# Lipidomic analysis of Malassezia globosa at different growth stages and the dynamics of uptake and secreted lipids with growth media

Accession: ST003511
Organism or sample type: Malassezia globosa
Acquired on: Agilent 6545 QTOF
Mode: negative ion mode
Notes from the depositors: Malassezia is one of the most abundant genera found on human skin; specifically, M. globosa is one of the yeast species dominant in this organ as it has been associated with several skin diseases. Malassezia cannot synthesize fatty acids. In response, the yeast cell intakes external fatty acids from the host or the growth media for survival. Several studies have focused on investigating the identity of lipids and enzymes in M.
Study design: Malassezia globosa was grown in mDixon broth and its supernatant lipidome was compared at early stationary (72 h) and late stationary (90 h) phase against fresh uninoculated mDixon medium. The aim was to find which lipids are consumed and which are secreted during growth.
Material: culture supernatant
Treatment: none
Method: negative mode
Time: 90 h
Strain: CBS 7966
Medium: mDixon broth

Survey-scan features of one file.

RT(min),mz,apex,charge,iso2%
1.27,541.283,1.3e3,-,-
1.27,353.202,1.1e3,-,-
1.27,1330.825,9.9e2,1,-
1.28,939.633,2.2e3,1,-
1.28,594.299,1.8e3,-,-
1.28,239.166,1.1e3,-,-
1.28,596.295,1.0e3,-,-
1.28,574.271,2.6e3,1,-
1.28,967.627,2.5e3,1,25
1.28,910.588,2.5e3,1,-
1.28,1318.876,2.3e3,1,60
1.28,576.228,2.0e3,1,-
1.28,770.490,1.8e3,1,-
1.28,519.311,1.6e3,-,-
1.28,588.328,1.2e3,-,-
1.28,909.591,1.1e3,-,-
1.28,574.320,1.1e3,-,-
1.29,133.009,2.5e3,-,-
1.29,589.317,2.4e3,-,-
1.29,928.598,2.2e3,1,24
1.29,562.302,2.2e3,-,-
1.29,563.315,1.9e3,-,-
1.29,907.604,1.8e3,-,-
1.29,204.017,1.6e3,-,-
1.29,892.578,1.6e3,1,-
1.29,908.609,1.6e3,-,-
1.29,565.296,1.1e3,-,-
1.29,544.294,9.4e2,-,-
1.30,564.315,2.3e3,1,-
1.30,132.013,2.0e3,-,-
1.30,205.014,1.9e3,-,-
1.30,561.307,1.8e3,-,-
1.30,742.459,1.7e3,1,-
1.30,561.318,1.6e3,-,-
1.30,566.302,1.4e3,-,-
1.30,961.596,1.3e3,1,-
1.30,1468.871,1.1e3,1,53
1.30,979.614,1.1e3,-,-
1.30,435.297,1.0e3,-,-
1.30,898.537,9.6e2,-,-
1.30,774.462,1.1e3,-,-
1.30,562.324,1.0e3,-,-
1.31,561.393,1.2e3,1,-
1.31,501.303,1.2e3,-,-
1.31,519.316,9.6e2,-,-
1.31,311.224,2.4e3,1,-
1.32,561.278,1.6e3,-,-
1.32,107.025,1.4e3,-,-
1.32,337.240,1.2e3,-,-
1.32,405.266,2.5e3,-,-
1.32,285.208,1.2e3,-,-
1.32,177.017,1.0e3,-,-
1.33,447.312,1.6e3,-,-
1.33,172.830,1.2e3,-,-
1.33,157.016,1.1e3,-,-
1.33,339.327,1.0e3,-,-
1.35,213.150,1.4e3,-,-
1.35,287.224,1.3e3,-,-
1.35,121.041,1.0e3,-,-
1.35,492.332,9.6e2,-,-
1.36,553.316,1.1e3,-,-
1.36,909.623,2.6e3,1,26
1.36,840.602,1.9e3,1,-
1.36,395.245,1.3e3,-,-
1.36,433.278,1.2e3,-,-
1.37,758.507,2.1e3,1,-
1.37,475.324,1.5e3,-,-
1.37,572.328,1.4e3,1,-
1.37,544.336,9.7e2,-,-
1.37,887.616,2.5e3,1,-
1.37,923.637,2.3e3,1,-
1.37,265.150,1.3e3,-,-
1.37,773.524,1.2e3,-,-
1.37,532.210,1.2e3,-,-
1.37,698.469,1.0e3,-,-
1.37,504.316,9.5e2,-,-
1.38,519.331,2.2e3,-,-
1.38,744.490,1.8e3,1,-
1.38,433.261,1.5e3,-,-
1.38,772.522,1.5e3,-,-
1.38,468.290,1.5e3,-,-
1.38,239.129,1.3e3,-,-
1.38,873.620,1.2e3,1,-
1.39,500.301,1.1e3,-,-
1.39,530.213,1.1e3,-,-
1.40,925.650,1.5e3,-,-
1.40,481.284,1.5e3,-,-
1.40,517.292,1.1e3,-,-
1.42,493.319,1.8e3,1,-
1.42,449.294,1.2e3,-,-
1.42,180.924,9.5e2,-,-
1.43,106.041,1.0e3,-,-
1.43,182.989,9.9e2,-,-
1.43,179.014,9.4e2,-,-
1.44,497.349,1.1e3,1,-
1.44,490.353,1.0e3,-,-
1.45,127.897,9.8e2,-,-
1.45,428.279,9.6e2,-,-
1.46,119.025,1.1e3,-,-
1.46,225.795,1.1e3,-,-
1.46,271.192,1.1e3,-,-
1.46,389.271,2.5e3,1,-
1.46,426.267,1.6e3,-,-
1.47,490.319,2.8e3,-,-
1.47,436.308,2.7e3,1,-
1.47,221.800,1.2e3,-,-
1.48,146.965,1.2e3,-,-
1.48,116.025,1.2e3,-,-
1.48,167.836,1.4e3,-,-
1.48,132.879,9.7e2,-,-
1.49,130.996,1.1e3,-,-
1.49,354.267,1.4e3,-,-
1.50,982.991,2.0e3,-,-
1.50,854.580,1.3e3,-,-
1.51,114.936,1.2e3,-,-
1.53,134.037,2.6e3,-,-
1.53,287.224,2.3e3,-,-
1.53,524.293,1.7e3,-,-
1.53,535.173,1.4e3,-,-
1.53,542.279,1.4e3,-,-
1.53,900.560,1.2e3,-,-
1.54,309.174,2.0e3,-,-
1.54,769.492,1.6e3,1,-
1.54,365.046,1.4e3,-,-
1.54,266.183,1.3e3,-,-
1.54,422.232,1.2e3,-,-
1.54,508.331,1.1e3,-,-
1.54,421.228,2.3e3,-,-
1.54,745.439,1.9e3,1,-
1.54,606.328,1.8e3,1,-
1.54,818.528,1.6e3,1,-
1.54,363.047,1.6e3,-,-
1.54,804.511,1.5e3,1,-
1.54,548.291,1.4e3,-,-
1.54,520.252,1.4e3,-,-
1.54,969.559,1.4e3,-,-
1.54,551.303,1.3e3,-,-
1.54,749.520,1.1e3,-,-
1.54,218.929,1.1e3,-,-
1.54,233.155,9.5e2,-,-
1.55,520.292,2.4e3,-,-
1.55,478.286,2.4e3,-,-
1.55,551.283,2.3e3,1,50
1.55,533.175,2.3e3,1,-
1.55,950.600,2.1e3,1,-
1.55,1345.789,1.7e3,1,42
1.55,556.333,1.6e3,-,-
1.55,121.030,1.3e3,-,-
1.55,482.327,1.3e3,-,-
1.55,538.353,1.2e3,-,-
1.55,915.565,1.2e3,1,-
1.55,571.293,1.1e3,-,-
1.55,536.341,1.0e3,-,-
1.55,375.043,1.0e3,-,-
1.55,377.041,1.0e3,-,-
1.55,832.544,1.0e3,1,-
1.56,733.438,2.5e3,1,-
1.56,525.289,2.4e3,1,-
1.56,844.567,1.5e3,-,-
1.56,353.202,1.2e3,-,-
1.56,933.479,1.2e3,1,53
1.56,528.311,1.2e3,-,-
1.56,507.279,1.1e3,1,-
1.56,521.272,1.1e3,-,-
1.56,825.553,1.0e3,-,-
1.56,570.293,1.0e3,-,-
1.56,968.563,9.5e2,-,-
1.56,389.271,2.1e3,-,-
1.56,575.291,2.0e3,1,73
1.56,521.292,1.7e3,-,-
1.56,337.206,1.4e3,-,-
1.56,729.463,1.3e3,-,-
1.57,503.264,2.1e3,-,-
1.57,522.294,1.9e3,-,-
1.57,312.173,1.4e3,-,-
1.57,515.261,1.3e3,-,-
1.57,127.112,1.2e3,-,-
1.57,381.234,1.2e3,-,-
1.57,449.326,9.4e2,-,-
1.57,594.284,9.4e2,-,-
1.57,596.119,1.0e3,-,-
1.58,377.271,2.5e3,1,-
1.58,598.116,1.4e3,-,-
1.59,311.223,2.3e3,-,-
1.59,182.988,1.3e3,-,-
1.62,449.293,2.3e3,1,-
1.62,121.041,1.3e3,-,-
1.63,447.314,1.3e3,-,-
1.64,157.871,1.1e3,-,-
1.64,264.966,9.7e2,-,-
1.65,339.200,1.5e3,-,-
1.65,174.828,1.2e3,-,-
1.66,203.017,1.5e3,-,-
1.66,167.836,1.5e3,-,-
1.67,511.328,1.8e3,1,-
1.68,504.337,1.1e3,-,-
1.71,255.234,9.7e2,-,-
1.71,1055.866,9.9e2,-,-
1.72,171.831,1.5e3,-,-
1.72,504.371,1.1e3,-,-
